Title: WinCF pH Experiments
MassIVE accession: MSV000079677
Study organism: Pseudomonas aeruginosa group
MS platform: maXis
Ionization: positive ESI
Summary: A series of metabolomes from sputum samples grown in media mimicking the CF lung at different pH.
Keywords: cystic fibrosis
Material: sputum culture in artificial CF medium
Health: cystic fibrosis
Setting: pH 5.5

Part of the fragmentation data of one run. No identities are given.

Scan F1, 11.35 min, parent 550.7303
264.3179 : 100, 550.7305 : 83, 270.3295 : 28, 256.3128 : 24, 282.3309 : 22, 283.3346 : 16, 284.3482 : 16, 252.3170 : 13, 520.6775 : 13, 548.6826 : 11, 228.2722 : 10, 298.3658 : 10, 520.7076 : 10, 265.3237 : 10

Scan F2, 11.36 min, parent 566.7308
284.3471 : 100, 564.7529 : 32, 285.3489 : 26, 566.7324 : 26, 564.7181 : 25, 256.3127 : 24, 520.6810 : 22, 180.2083 : 18, 412.5016 : 18, 257.3137 : 18, 99.1128 : 17, 93.0151 : 17, 297.3387 : 17, 312.3740 : 17

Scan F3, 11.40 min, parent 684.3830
355.1616 : 100, 429.1994 : 96, 359.1220 : 90, 239.1560 : 80, 299.1409 : 48, 341.1110 : 46, 430.2031 : 46, 360.1231 : 45, 356.1643 : 40, 225.1015 : 39, 221.1414 : 39, 431.2007 : 25, 149.0840 : 22, 619.6908 : 18

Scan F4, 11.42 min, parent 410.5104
158.1832 : 100, 242.2884 : 24, 320.2429 : 18, 113.1093 : 17, 172.1983 : 17, 273.2379 : 16, 186.2242 : 16, 200.2349 : 16, 270.3309 : 16, 131.1010 : 15, 140.1729 : 15, 159.1891 : 14, 169.1478 : 14, 223.1367 : 14

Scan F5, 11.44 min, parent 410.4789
158.1703 : 100, 410.4789 : 98, 186.2061 : 17, 408.4638 : 12, 140.1655 : 11, 158.2084 : 11, 200.9824 : 11, 101.0815 : 10, 179.1971 : 10, 159.1714 : 10, 231.0817 : 9, 99.0968 : 9, 228.2529 : 9, 280.3302 : 8

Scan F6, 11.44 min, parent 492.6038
492.6020 : 100, 478.5774 : 39, 268.3287 : 30, 359.2835 : 28, 490.5462 : 27, 270.3394 : 26, 226.2721 : 25, 490.3486 : 22, 285.3113 : 19, 454.4132 : 18, 266.1947 : 17, 303.1772 : 17, 338.4049 : 17, 242.3067 : 17

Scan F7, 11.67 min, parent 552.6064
550.6188 : 100, 550.5989 : 82, 254.2812 : 73, 282.3148 : 57, 107.0528 : 31, 264.2644 : 31, 284.2964 : 30, 268.2995 : 25, 256.2656 : 25, 285.3001 : 24, 270.3172 : 23, 492.5449 : 23, 535.5676 : 22, 534.5590 : 22

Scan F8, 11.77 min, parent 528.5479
528.5515 : 100, 525.6036 : 33, 255.2862 : 26, 526.5259 : 17, 526.5850 : 14, 525.6782 : 13, 227.2561 : 12, 254.2834 : 11, 270.3361 : 11, 193.0071 : 11, 209.1549 : 11, 525.3691 : 11, 250.0627 : 10, 286.3085 : 10

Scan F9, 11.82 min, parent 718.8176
718.8162 : 100, 459.4078 : 25, 575.5040 : 23, 716.8098 : 23, 698.6849 : 21, 467.5357 : 19, 510.5815 : 19, 267.1822 : 19, 513.2485 : 18, 522.5899 : 18, 133.0848 : 17, 715.5305 : 15, 581.6486 : 15, 715.4454 : 15

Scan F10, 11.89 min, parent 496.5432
496.5433 : 100, 494.5657 : 48, 254.2818 : 35, 452.4831 : 25, 478.5356 : 25, 283.3165 : 18, 282.3132 : 17, 453.4826 : 14, 464.5140 : 14, 226.2523 : 12, 287.3177 : 12, 198.2200 : 10, 176.9279 : 9, 240.2653 : 8

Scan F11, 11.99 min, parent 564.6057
264.2677 : 100, 282.3126 : 45, 284.2928 : 42, 282.2785 : 18, 265.2711 : 16, 252.2711 : 13, 521.5856 : 12, 286.3100 : 12, 270.2782 : 11, 257.2685 : 10, 158.9624 : 10, 325.3262 : 10, 283.3172 : 9, 285.3020 : 9

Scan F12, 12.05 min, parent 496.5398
494.5609 : 100, 496.5402 : 76, 254.2801 : 21, 282.3124 : 14, 226.2517 : 10, 240.2613 : 8, 478.5298 : 8, 268.2926 : 7, 493.5437 : 6, 493.5717 : 6, 408.4554 : 6, 269.3181 : 5, 244.2648 : 5, 450.4968 : 5

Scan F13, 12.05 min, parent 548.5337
508.5440 : 100, 264.2665 : 99, 492.5451 : 68, 256.2563 : 58, 257.2690 : 44, 254.2807 : 40, 265.2706 : 38, 530.5428 : 35, 509.5466 : 33, 350.3674 : 30, 253.1661 : 27, 114.1274 : 26, 197.0637 : 26, 215.1256 : 25

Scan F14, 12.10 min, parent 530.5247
528.5452 : 100, 530.5242 : 45, 277.1656 : 13, 344.7253 : 13, 417.2188 : 13, 124.0873 : 11, 357.1998 : 9, 148.9783 : 9, 247.1979 : 9, 401.2993 : 9, 301.2008 : 9, 303.1427 : 9, 470.4498 : 9, 280.2617 : 9

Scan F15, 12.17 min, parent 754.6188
253.0696 : 100, 254.0739 : 19, 271.0793 : 17, 181.0473 : 16, 209.0809 : 11, 235.0575 : 10, 181.0855 : 7, 113.1304 : 7, 182.0491 : 6, 163.0754 : 6, 752.8073 : 5, 331.2824 : 5, 97.0761 : 4, 122.0525 : 4

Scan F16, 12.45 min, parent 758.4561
299.1533 : 100, 429.2218 : 48, 300.1558 : 44, 225.1104 : 35, 239.1677 : 32, 355.1802 : 32, 359.1383 : 31, 149.0907 : 29, 503.2627 : 29, 301.1503 : 27, 253.1484 : 24, 361.1439 : 22, 504.2659 : 19, 415.1650 : 17

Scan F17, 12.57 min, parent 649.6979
264.2951 : 100, 282.3060 : 19, 265.2982 : 17, 252.2941 : 15, 282.3451 : 13, 283.3172 : 11, 139.1144 : 9, 284.3169 : 8, 136.1447 : 8, 353.3146 : 7, 124.1138 : 7, 127.1169 : 7, 247.2761 : 7, 143.0944 : 6

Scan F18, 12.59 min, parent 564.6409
282.3321 : 100, 284.3118 : 49, 254.2974 : 22, 492.5735 : 22, 520.6146 : 18, 564.6420 : 16, 285.3274 : 15, 283.3352 : 15, 255.2975 : 14, 464.5469 : 14, 135.1274 : 14, 226.2593 : 13, 287.3591 : 13, 478.5691 : 13

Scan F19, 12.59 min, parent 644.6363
264.2837 : 100, 644.6373 : 23, 282.3434 : 22, 247.0595 : 16, 282.2925 : 15, 642.6449 : 15, 366.1786 : 15, 205.1249 : 14, 282.3167 : 14, 464.5383 : 13, 139.1099 : 13, 209.1271 : 13, 263.2513 : 13, 111.1249 : 12

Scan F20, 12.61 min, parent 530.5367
530.5378 : 100, 528.5569 : 68, 270.3212 : 19, 124.0967 : 19, 334.8073 : 19, 196.1242 : 18, 294.3132 : 17, 189.1089 : 16, 286.3270 : 14, 379.0900 : 14, 119.0842 : 14, 159.0451 : 14, 165.0928 : 14, 133.0879 : 14

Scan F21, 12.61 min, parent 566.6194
284.2981 : 100, 282.3184 : 86, 564.6179 : 70, 283.3231 : 44, 254.2879 : 43, 255.2936 : 34, 520.5974 : 28, 226.2511 : 27, 464.5257 : 26, 269.3066 : 25, 566.6207 : 23, 509.5640 : 22, 285.3049 : 22, 266.2936 : 20

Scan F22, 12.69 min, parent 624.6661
264.2684 : 100, 265.2697 : 43, 282.3150 : 36, 520.5799 : 30, 282.2864 : 22, 95.0871 : 18, 624.6617 : 18, 252.2681 : 17, 494.5581 : 12, 223.0332 : 12, 283.3244 : 12, 510.5684 : 11, 181.0800 : 11, 257.9800 : 10

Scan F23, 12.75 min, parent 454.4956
454.4937 : 100, 254.2787 : 19, 300.3258 : 19, 226.2497 : 13, 282.3126 : 13, 255.2815 : 11, 436.4890 : 10, 123.8659 : 7, 258.2785 : 7, 101.0700 : 7, 203.1492 : 7, 243.1164 : 7, 437.4929 : 7, 287.2967 : 6

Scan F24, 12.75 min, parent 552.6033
282.3125 : 100, 254.2821 : 66, 550.5831 : 46, 464.5162 : 32, 284.2926 : 27, 492.5432 : 23, 550.6161 : 22, 286.3061 : 22, 552.6014 : 22, 226.2533 : 20, 283.3178 : 20, 482.5261 : 19, 255.2855 : 19, 270.2759 : 17
